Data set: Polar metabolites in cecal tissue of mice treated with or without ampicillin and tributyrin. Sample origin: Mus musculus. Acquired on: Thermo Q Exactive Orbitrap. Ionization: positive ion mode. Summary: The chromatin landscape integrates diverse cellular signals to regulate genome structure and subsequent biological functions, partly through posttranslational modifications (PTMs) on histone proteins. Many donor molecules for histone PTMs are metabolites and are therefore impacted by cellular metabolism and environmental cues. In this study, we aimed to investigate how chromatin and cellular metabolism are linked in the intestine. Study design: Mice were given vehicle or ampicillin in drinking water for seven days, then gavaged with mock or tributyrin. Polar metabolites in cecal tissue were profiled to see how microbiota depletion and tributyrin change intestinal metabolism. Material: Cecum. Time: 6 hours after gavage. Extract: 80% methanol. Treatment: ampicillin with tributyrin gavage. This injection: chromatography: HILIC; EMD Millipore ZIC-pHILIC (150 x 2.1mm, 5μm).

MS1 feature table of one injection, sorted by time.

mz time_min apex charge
441.223 5.91 5.9e4 -
194.065 5.93 9.1e4 -
619.362 5.94 4.3e5 -
215.128 5.96 1.1e5 -
538.280 5.97 7.1e5 1
554.254 5.97 3.9e5 1
686.404 5.97 2.6e5 1
128.070 5.99 9.5e4 -
145.097 5.99 8.2e4 -
218.139 5.99 6.3e4 -
620.366 6.00 1.6e5 -
583.352 6.00 1.4e5 1
733.375 6.00 7.6e4 -
547.305 6.00 6.4e4 -
275.142 6.02 2.5e5 1
174.149 6.02 1.1e5 -
186.112 6.02 9.9e4 -
581.336 6.03 1.7e5 1
532.313 6.03 8.6e4 -
237.123 6.05 5.7e4 -
460.251 6.06 7.8e4 -
639.192 6.06 5.9e4 -
526.289 6.06 5.8e4 -
162.058 6.08 3.5e5 1
218.085 6.08 3.5e5 1
332.243 6.08 8.3e4 1
256.077 6.08 6.0e4 -
767.457 6.09 2.4e5 1
122.027 6.11 5.9e5 1
174.022 6.11 2.4e5 -
97.065 6.11 2.3e5 -
352.152 6.11 1.4e5 1
256.166 6.11 1.1e5 -
151.096 6.11 1.1e5 -
160.097 6.11 6.9e4 -
142.086 6.11 6.4e4 -
195.088 6.11 6.2e4 -
367.012 6.11 6.0e4 -
313.176 6.11 5.8e4 -
206.048 6.11 5.7e4 -
555.321 6.12 3.4e5 1
478.262 6.12 2.4e5 1
176.128 6.14 9.0e4 -
126.034 6.14 8.8e4 -
567.404 6.15 2.0e5 -
743.436 6.15 1.2e5 1
481.400 6.15 1.1e5 -
761.447 6.15 9.0e4 1
482.404 6.15 6.0e4 -
58.065 6.17 7.1e4 -
74.060 6.20 6.6e5 -
158.098 6.20 6.0e5 -
307.203 6.20 5.5e5 -
176.109 6.20 2.6e5 -
157.102 6.20 1.2e5 -
250.146 6.20 1.2e5 -
175.112 6.20 1.1e5 -
488.375 6.21 9.6e4 1
725.426 6.21 8.3e4 -
151.110 6.23 7.1e5 -
194.120 6.23 6.9e5 -
72.972 6.23 3.8e5 -
56.050 6.23 2.5e5 -
193.123 6.23 2.4e5 -
118.122 6.23 2.1e5 -
228.090 6.23 1.4e5 -
150.173 6.23 1.3e5 -
306.207 6.23 1.2e5 -
300.121 6.23 1.1e5 -
600.373 6.24 1.1e5 1
60.045 6.26 3.8e5 -
106.086 6.26 1.8e5 -
314.181 6.26 1.1e5 -
210.087 6.26 1.0e5 -
60.081 6.26 8.6e4 -
204.087 6.26 6.8e4 -
184.133 6.26 6.1e4 -
256.263 6.26 5.9e4 -
99.044 6.26 5.7e4 -
236.113 6.26 5.7e4 -
496.273 6.27 3.1e5 1
530.278 6.27 8.1e4 -
568.407 6.27 7.0e4 1
90.091 6.29 7.4e5 -
222.080 6.29 1.1e5 -
247.167 6.29 8.2e4 -
228.123 6.29 7.4e4 -
170.092 6.29 6.3e4 -
614.302 6.30 2.4e5 1
516.335 6.30 1.0e5 1
234.077 6.32 7.1e4 -
553.294 6.36 1.0e5 1
276.196 6.39 3.5e5 -
350.117 6.39 1.9e5 1
266.284 6.39 1.0e5 1
417.118 6.39 8.7e4 -
258.170 6.39 8.4e4 -
219.080 6.39 6.3e4 -
104.045 6.39 5.8e4 -
819.449 6.39 6.8e4 -
203.139 6.42 2.1e5 1
263.139 6.42 1.3e5 -
243.134 6.42 1.2e5 -
85.028 6.42 8.1e4 -
124.076 6.42 6.5e4 -
574.352 6.42 2.7e5 1
456.332 6.42 1.8e5 1
556.342 6.45 4.8e5 1
623.282 6.45 8.1e4 1
176.038 6.48 1.9e5 -
150.058 6.48 6.9e4 -
174.058 6.48 6.6e4 -
572.337 6.49 3.3e5 1
264.269 6.51 1.3e5 -
279.134 6.51 8.3e4 -
146.063 6.51 6.3e4 -
554.326 6.52 5.7e5 -
597.287 6.52 9.4e4 1
445.113 6.52 6.0e4 1
105.074 6.54 1.7e5 -
659.404 6.55 2.0e5 1
86.060 6.57 4.9e5 -
137.046 6.57 3.5e5 -
99.055 6.57 2.6e5 -
59.061 6.57 2.3e5 -
238.253 6.57 2.0e5 1
111.055 6.57 1.3e5 -
144.102 6.57 1.2e5 -
207.159 6.57 5.9e4 -
236.096 6.57 5.7e4 -
552.310 6.58 1.0e5 1
548.300 6.58 1.0e5 -
130.159 6.61 4.0e5 -
241.155 6.61 1.4e5 -
81.045 6.61 8.3e4 -
162.112 6.61 6.4e4 -
519.113 6.61 2.4e5 1
570.322 6.61 6.2e4 -
72.972 6.64 2.0e5 -
139.050 6.64 1.2e5 -
158.081 6.67 7.7e4 -
581.384 6.67 7.4e4 1
152.071 6.70 1.3e5 -
154.061 6.70 1.0e5 -
111.044 6.70 9.0e4 -
424.365 6.70 7.7e4 -
306.148 6.70 7.5e4 -
256.077 6.70 7.3e4 -
546.321 6.71 5.1e5 1
304.212 6.73 1.4e5 -
239.102 6.73 1.2e5 -
148.043 6.73 8.0e4 -
129.066 6.73 7.0e4 -
112.062 6.73 7.0e4 -
286.103 6.73 6.1e4 -
206.081 6.73 5.8e4 -
635.415 6.74 1.1e5 -
600.397 6.74 9.8e4 1
533.129 6.74 6.7e4 1
229.155 6.76 6.2e5 1
230.102 6.76 5.9e5 1
423.362 6.76 2.2e5 -
127.087 6.76 8.3e4 -
142.086 6.76 7.5e4 -
107.070 6.76 7.1e4 -
134.117 6.76 6.5e4 -
88.050 6.76 6.2e4 -
283.104 6.79 6.1e5 1
59.061 6.79 2.1e5 -
199.144 6.79 1.2e5 -
60.081 6.79 1.1e5 -
233.201 6.79 1.0e5 -
229.118 6.79 9.3e4 -
441.373 6.80 4.4e5 1
599.394 6.80 2.6e5 -
617.405 6.80 1.4e5 1
605.441 6.80 7.4e4 -
130.159 6.83 4.3e5 -
72.973 6.83 2.4e5 -
342.202 6.83 6.4e4 -
89.071 6.83 6.3e4 -
86.060 6.86 4.7e5 -
253.129 6.86 1.3e5 -
250.051 6.86 8.3e4 -
379.295 6.86 8.3e4 -
277.199 6.86 7.0e4 -
248.113 6.86 7.0e4 -
503.118 6.86 2.4e5 1
761.302 6.86 2.0e5 1
781.473 6.86 9.9e4 1
188.128 6.92 6.3e5 1
144.982 6.92 4.7e5 -
146.980 6.92 2.1e5 -
60.081 6.92 9.9e4 -
204.123 6.92 8.7e4 -
162.076 6.92 6.3e4 -
240.102 6.95 3.8e5 1
148.043 6.95 3.3e5 -
270.155 6.95 1.4e5 -
166.086 6.95 7.2e4 -
